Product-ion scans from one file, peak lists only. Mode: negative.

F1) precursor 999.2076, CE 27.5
[(107.014, 2)  (151.004, 7)  (163.004, 2)  (178.999, 4)  (243.030, 7)  (255.030, 19)  (271.025, 41)  (272.029, 4)  (300.028, 80)  (301.035, 30)  (463.086, 2)  (505.099, 100)  (506.102, 12)]

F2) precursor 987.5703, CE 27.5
[(71.014, 3)  (85.030, 3)  (89.024, 2)  (101.025, 3)  (101.061, 2)  (116.929, 3)  (129.056, 3)  (135.082, 2)  (165.129, 2)  (181.124, 2)  (209.118, 8)  (237.150, 5)  (253.088, 5)  (253.112, 22)  (277.217, 100)  (278.221, 9)  (389.197, 2)  (473.255, 11)]

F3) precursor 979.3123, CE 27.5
[(107.014, 2)  (125.025, 3)  (131.050, 2)  (151.004, 5)  (151.040, 2)  (155.050, 3)  (157.030, 2)  (173.061, 2)  (175.040, 10)  (177.020, 2)  (191.035, 2)  (199.040, 21)  (201.020, 2)  (217.051, 5)  (243.030, 77)  (244.033, 5)  (261.040, 100)  (262.044, 7)  (303.051, 10)  (357.061, 4)  (417.083, 8)  (435.093, 4)  (459.093, 2)  (477.104, 48)  (478.107, 5)  (519.114, 69)  (520.117, 8)]

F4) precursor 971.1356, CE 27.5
[(71.014, 3)  (83.014, 2)  (85.030, 3)  (107.014, 10)  (109.030, 5)  (113.025, 3)  (121.030, 8)  (139.004, 3)  (151.004, 34)  (163.004, 5)  (166.999, 3)  (169.014, 3)  (178.999, 17)  (199.040, 2)  (211.040, 3)  (227.035, 2)  (229.051, 2)  (243.030, 2)  (245.045, 4)  (255.029, 6)  (271.024, 5)  (273.040, 7)  (283.025, 2)  (299.020, 10)  (301.035, 100)  (302.039, 8)  (317.030, 31)  (318.033, 3)  (477.067, 89)  (478.071, 10)  (493.062, 20)  (494.064, 2)]

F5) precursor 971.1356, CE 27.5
[(71.014, 3)  (83.014, 2)  (85.030, 3)  (107.014, 10)  (109.030, 5)  (113.025, 3)  (121.030, 8)  (139.004, 3)  (151.004, 34)  (163.004, 5)  (166.999, 3)  (169.014, 3)  (178.999, 17)  (199.040, 2)  (211.040, 3)  (227.035, 2)  (229.051, 2)  (243.030, 2)  (245.045, 4)  (255.029, 6)  (271.024, 5)  (273.040, 7)  (283.025, 2)  (299.020, 10)  (301.035, 100)  (302.039, 8)  (317.030, 31)  (318.033, 3)  (477.067, 89)  (478.071, 10)  (493.062, 20)  (494.064, 2)]

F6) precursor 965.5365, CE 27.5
[(165.129, 21)  (183.139, 92)  (184.142, 5)  (209.118, 7)  (227.129, 100)  (228.132, 6)]

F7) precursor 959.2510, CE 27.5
[(191.056, 4)  (217.051, 12)  (218.058, 17)  (233.082, 2)  (243.030, 3)  (244.033, 3)  (247.097, 37)  (248.101, 3)  (257.082, 2)  (261.040, 5)  (262.044, 3)  (275.092, 64)  (276.096, 5)  (287.093, 5)  (305.104, 2)  (377.124, 5)  (437.145, 100)  (438.149, 10)  (477.105, 2)  (478.107, 2)  (479.110, 3)]

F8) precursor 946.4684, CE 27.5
[(116.929, 44)  (131.936, 12)  (172.976, 11)  (207.103, 29)  (209.119, 20)  (210.123, 12)  (221.082, 42)  (277.218, 31)  (278.220, 19)  (319.155, 17)  (320.161, 10)  (447.275, 100)  (448.279, 65)  (886.497, 13)]

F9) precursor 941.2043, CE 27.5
[(107.014, 6)  (109.030, 3)  (121.030, 4)  (151.004, 21)  (163.004, 4)  (178.999, 11)  (227.034, 2)  (243.030, 5)  (245.045, 2)  (255.030, 17)  (271.024, 32)  (272.030, 3)  (300.027, 70)  (301.035, 82)  (302.039, 6)  (463.088, 100)  (464.092, 10)  (477.067, 43)  (478.070, 5)]

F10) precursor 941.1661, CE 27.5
[(71.014, 2)  (83.014, 3)  (85.030, 2)  (107.014, 7)  (109.030, 4)  (121.030, 7)  (151.004, 30)  (163.004, 4)  (178.999, 14)  (227.035, 2)  (245.045, 4)  (255.030, 7)  (271.025, 7)  (273.040, 2)  (283.025, 2)  (300.028, 15)  (301.035, 100)  (302.039, 9)  (463.088, 18)  (464.093, 2)  (477.067, 74)  (478.071, 9)]

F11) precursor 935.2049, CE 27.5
[(65.003, 9)  (83.014, 4)  (107.014, 14)  (123.046, 4)  (125.025, 14)  (150.033, 7)  (151.004, 59)  (151.040, 12)  (152.012, 9)  (175.040, 2)  (177.019, 3)  (178.999, 15)  (285.041, 37)  (286.044, 3)  (297.098, 3)  (303.051, 15)  (449.109, 100)  (450.112, 12)  (485.165, 2)]

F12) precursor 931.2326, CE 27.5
[(85.030, 6)  (93.035, 2)  (125.025, 4)  (161.025, 4)  (191.056, 100)  (192.060, 4)  (289.072, 3)  (353.088, 24)  (354.091, 2)  (407.077, 3)  (425.088, 4)  (577.136, 3)]

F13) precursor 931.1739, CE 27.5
[(71.014, 3)  (89.025, 2)  (101.025, 2)  (123.082, 7)  (151.004, 8)  (163.004, 2)  (178.999, 4)  (191.056, 3)  (243.031, 3)  (255.030, 11)  (271.025, 20)  (272.029, 2)  (300.028, 50)  (301.035, 40)  (302.039, 4)  (447.093, 100)  (448.097, 14)  (483.224, 30)  (484.228, 3)]

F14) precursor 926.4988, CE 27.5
[(113.137, 32)  (131.858, 34)  (195.091, 33)  (207.102, 30)  (209.118, 100)  (210.121, 74)  (255.233, 43)  (256.237, 38)  (358.826, 33)  (605.561, 34)  (671.957, 32)  (698.329, 34)]

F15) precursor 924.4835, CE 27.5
[(71.014, 54)  (85.030, 31)  (89.024, 44)  (101.025, 37)  (116.929, 47)  (135.082, 29)  (207.103, 98)  (208.106, 43)  (225.112, 45)  (230.043, 30)  (255.233, 100)  (256.237, 54)  (397.135, 55)  (443.281, 39)  (814.116, 32)  (863.498, 44)  (864.501, 84)]

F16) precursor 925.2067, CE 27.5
[(107.014, 2)  (121.030, 2)  (151.004, 11)  (163.004, 2)  (178.999, 6)  (227.035, 2)  (243.030, 6)  (255.030, 15)  (271.025, 29)  (272.029, 3)  (300.028, 60)  (301.035, 48)  (302.039, 5)  (447.093, 100)  (448.097, 14)]

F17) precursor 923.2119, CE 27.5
[(65.003, 3)  (71.014, 2)  (83.014, 2)  (107.014, 7)  (109.030, 3)  (121.030, 7)  (151.004, 29)  (163.004, 4)  (169.015, 2)  (178.999, 15)  (245.045, 3)  (255.030, 5)  (273.040, 2)  (283.025, 2)  (301.035, 100)  (302.039, 8)  (477.067, 75)  (478.071, 10)]

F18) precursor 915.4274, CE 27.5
[(109.030, 3)  (151.004, 5)  (177.020, 3)  (178.999, 3)  (189.020, 6)  (191.056, 3)  (217.014, 6)  (219.030, 2)  (226.027, 3)  (243.030, 9)  (254.022, 3)  (255.030, 7)  (271.025, 40)  (272.029, 5)  (300.028, 58)  (301.034, 20)  (302.037, 2)  (341.067, 12)  (451.104, 16)  (451.160, 2)  (452.108, 3)  (463.088, 100)  (464.091, 14)]

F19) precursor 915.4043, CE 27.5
[(71.014, 2)  (183.139, 2)  (186.032, 2)  (209.118, 27)  (211.134, 40)  (212.137, 3)  (214.027, 2)  (227.129, 6)  (235.082, 2)  (242.022, 73)  (243.025, 5)  (253.093, 3)  (257.045, 100)  (258.049, 8)  (447.223, 5)]

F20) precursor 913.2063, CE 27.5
[(65.003, 3)  (83.014, 2)  (107.014, 6)  (125.025, 5)  (150.033, 2)  (151.004, 23)  (151.040, 3)  (152.012, 2)  (178.999, 7)  (191.056, 2)  (243.030, 5)  (255.030, 14)  (271.025, 31)  (272.029, 3)  (285.040, 13)  (286.043, 3)  (299.020, 3)  (300.028, 65)  (301.035, 29)  (302.040, 2)  (303.051, 6)  (449.108, 16)  (463.088, 100)  (464.091, 11)]

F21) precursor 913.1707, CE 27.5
[(65.003, 3)  (71.014, 2)  (83.014, 3)  (85.030, 2)  (107.014, 7)  (109.030, 4)  (121.030, 7)  (151.004, 28)  (163.004, 4)  (169.015, 3)  (178.999, 15)  (227.035, 2)  (245.045, 3)  (255.030, 5)  (271.025, 3)  (273.040, 2)  (283.025, 2)  (300.027, 5)  (301.035, 100)  (302.039, 9)  (477.068, 70)  (478.071, 11)  (609.148, 4)]

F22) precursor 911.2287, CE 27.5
[(65.003, 5)  (83.014, 3)  (107.014, 6)  (124.017, 7)  (125.025, 9)  (135.045, 2)  (151.004, 20)  (152.012, 46)  (169.014, 2)  (173.061, 2)  (175.040, 4)  (178.999, 56)  (180.003, 2)  (199.040, 6)  (217.051, 2)  (243.030, 16)  (259.061, 16)  (261.040, 25)  (269.045, 37)  (270.049, 3)  (286.048, 4)  (287.056, 10)  (417.083, 3)  (433.114, 100)  (434.117, 11)  (477.104, 23)  (478.107, 3)]

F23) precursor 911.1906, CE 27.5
[(107.014, 3)  (109.030, 2)  (121.030, 3)  (125.025, 2)  (151.004, 13)  (163.004, 4)  (178.999, 7)  (191.056, 3)  (227.035, 3)  (243.030, 8)  (245.046, 2)  (255.030, 21)  (256.034, 2)  (261.040, 3)  (271.025, 36)  (272.029, 5)  (273.040, 2)  (283.025, 2)  (299.020, 3)  (300.028, 80)  (301.035, 67)  (302.039, 6)  (445.078, 15)  (446.081, 2)  (447.093, 100)  (448.097, 13)  (463.084, 21)  (464.088, 2)  (477.105, 2)]

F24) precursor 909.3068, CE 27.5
[(71.014, 3)  (89.025, 3)  (113.025, 3)  (165.129, 21)  (183.139, 60)  (184.142, 3)  (209.119, 2)  (227.129, 100)  (228.132, 6)  (243.030, 6)  (251.129, 4)  (261.040, 6)  (389.182, 25)  (390.185, 3)]

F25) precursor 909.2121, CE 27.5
[(151.004, 4)  (175.040, 6)  (199.040, 10)  (217.050, 3)  (227.035, 30)  (228.039, 2)  (229.050, 4)  (243.030, 35)  (244.033, 2)  (255.030, 43)  (256.036, 6)  (257.045, 3)  (261.040, 52)  (262.044, 3)  (269.139, 10)  (284.033, 51)  (285.040, 51)  (286.044, 4)  (431.098, 100)  (431.193, 5)  (432.101, 11)  (435.094, 2)  (477.104, 25)  (478.108, 3)]

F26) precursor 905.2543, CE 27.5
[(83.014, 4)  (125.025, 16)  (137.025, 28)  (146.037, 4)  (151.004, 6)  (151.040, 4)  (155.050, 4)  (164.012, 6)  (165.019, 15)  (167.035, 11)  (173.061, 6)  (174.033, 4)  (175.040, 13)  (175.076, 6)  (177.019, 5)  (179.035, 4)  (199.040, 24)  (217.051, 7)  (217.087, 7)  (229.087, 7)  (243.030, 90)  (244.033, 6)  (261.040, 100)  (262.044, 7)  (303.051, 11)  (323.129, 7)  (367.119, 25)  (375.072, 8)  (385.129, 22)  (417.083, 15)  (435.094, 4)  (459.093, 4)  (477.104, 34)  (478.107, 4)  (519.114, 91)  (520.117, 12)]

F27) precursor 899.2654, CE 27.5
[(65.003, 4)  (85.030, 7)  (93.035, 3)  (107.014, 4)  (125.025, 5)  (150.032, 2)  (151.004, 19)  (151.040, 2)  (152.012, 3)  (173.046, 2)  (178.998, 4)  (187.077, 8)  (191.056, 100)  (192.060, 4)  (257.082, 17)  (275.093, 3)  (285.040, 12)  (303.051, 7)  (447.093, 2)  (449.107, 12)  (449.152, 6)]

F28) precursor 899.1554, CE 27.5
[(65.003, 4)  (71.014, 2)  (83.014, 2)  (107.014, 7)  (109.030, 3)  (121.030, 6)  (151.004, 28)  (163.004, 4)  (178.999, 13)  (211.040, 2)  (229.051, 2)  (245.045, 3)  (255.030, 5)  (271.025, 2)  (273.040, 6)  (283.025, 2)  (301.035, 100)  (302.039, 8)  (421.078, 3)  (477.068, 78)  (478.071, 9)]

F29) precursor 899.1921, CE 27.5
[(151.004, 6)  (178.999, 3)  (243.030, 6)  (255.030, 15)  (271.025, 33)  (272.029, 3)  (300.027, 72)  (301.035, 30)  (463.088, 100)  (464.091, 12)]

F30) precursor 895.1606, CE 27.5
[(71.014, 4)  (72.993, 2)  (85.030, 5)  (107.014, 2)  (113.025, 7)  (151.004, 6)  (163.004, 2)  (175.025, 3)  (187.040, 3)  (227.035, 5)  (229.050, 6)  (239.129, 4)  (243.030, 6)  (255.030, 20)  (256.035, 2)  (257.046, 4)  (271.025, 34)  (272.029, 4)  (283.119, 4)  (284.033, 4)  (285.040, 58)  (286.044, 5)  (300.028, 81)  (301.034, 20)  (433.077, 100)  (434.081, 12)  (445.172, 12)  (447.093, 8)  (461.072, 29)  (462.076, 3)]

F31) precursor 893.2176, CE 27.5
[(77.040, 3)  (121.030, 3)  (143.051, 3)  (145.030, 3)  (149.025, 4)  (209.118, 3)  (223.077, 3)  (253.108, 3)  (261.040, 3)  (267.066, 49)  (268.069, 4)  (277.051, 2)  (295.061, 73)  (296.065, 6)  (307.062, 2)  (325.072, 2)  (415.104, 100)  (415.156, 5)  (416.107, 11)  (477.105, 3)]

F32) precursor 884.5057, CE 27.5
[(61.988, 100)]

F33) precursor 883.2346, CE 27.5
[(85.030, 7)  (93.035, 5)  (107.014, 2)  (151.004, 8)  (173.046, 4)  (178.999, 3)  (187.076, 6)  (191.056, 80)  (192.060, 3)  (213.092, 2)  (227.036, 3)  (231.103, 4)  (243.030, 6)  (255.030, 18)  (256.033, 3)  (257.082, 12)  (271.025, 37)  (272.029, 6)  (275.092, 8)  (285.040, 4)  (285.135, 2)  (300.028, 91)  (301.033, 31)  (302.035, 6)  (421.078, 3)  (431.135, 5)  (433.077, 100)  (434.081, 19)  (435.084, 7)  (447.189, 2)  (448.189, 2)  (449.147, 12)]

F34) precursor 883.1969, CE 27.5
[(85.030, 6)  (93.035, 3)  (107.014, 2)  (151.004, 8)  (178.999, 3)  (187.077, 8)  (191.056, 80)  (192.060, 3)  (227.035, 3)  (243.030, 6)  (255.030, 17)  (257.082, 12)  (259.024, 3)  (271.025, 35)  (272.029, 5)  (275.092, 3)  (285.040, 5)  (300.028, 84)  (301.034, 26)  (302.037, 2)  (421.078, 4)  (433.077, 100)  (434.081, 13)  (449.150, 9)]

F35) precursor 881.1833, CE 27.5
[(72.993, 4)  (75.009, 7)  (151.004, 6)  (178.999, 3)  (191.056, 6)  (227.035, 5)  (243.030, 7)  (255.030, 22)  (256.035, 2)  (267.124, 5)  (271.025, 37)  (272.029, 4)  (283.118, 2)  (284.033, 6)  (285.040, 3)  (285.134, 11)  (300.028, 87)  (301.034, 25)  (431.063, 2)  (433.078, 100)  (434.081, 12)  (445.171, 3)  (446.175, 4)  (447.093, 16)  (447.187, 19)]

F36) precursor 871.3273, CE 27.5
[(148.053, 96)  (149.056, 5)  (163.077, 100)  (164.080, 5)  (165.092, 5)]

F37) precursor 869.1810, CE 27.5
[(151.004, 5)  (178.999, 2)  (230.022, 10)  (243.029, 3)  (255.030, 6)  (258.017, 72)  (259.023, 13)  (271.025, 18)  (272.030, 3)  (273.040, 2)  (299.019, 3)  (300.028, 28)  (301.035, 29)  (302.039, 2)  (331.046, 5)  (421.078, 100)  (422.081, 10)  (447.093, 43)  (448.098, 7)]

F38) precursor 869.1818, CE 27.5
[(63.024, 2)  (65.003, 4)  (71.014, 3)  (83.014, 3)  (107.014, 8)  (109.030, 4)  (121.030, 7)  (151.004, 31)  (163.004, 4)  (169.015, 2)  (178.999, 16)  (229.051, 2)  (245.045, 3)  (255.030, 4)  (273.040, 3)  (283.025, 3)  (301.035, 100)  (302.039, 9)  (477.067, 73)  (478.071, 9)]

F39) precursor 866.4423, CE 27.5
[(61.988, 100)]

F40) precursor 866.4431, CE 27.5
[(61.988, 100)]

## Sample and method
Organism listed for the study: Hypericum longistylum
MS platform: Q Exactive
Data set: Reference metabolome of Hypericum longistylum, several tissues, redundant spectra removed
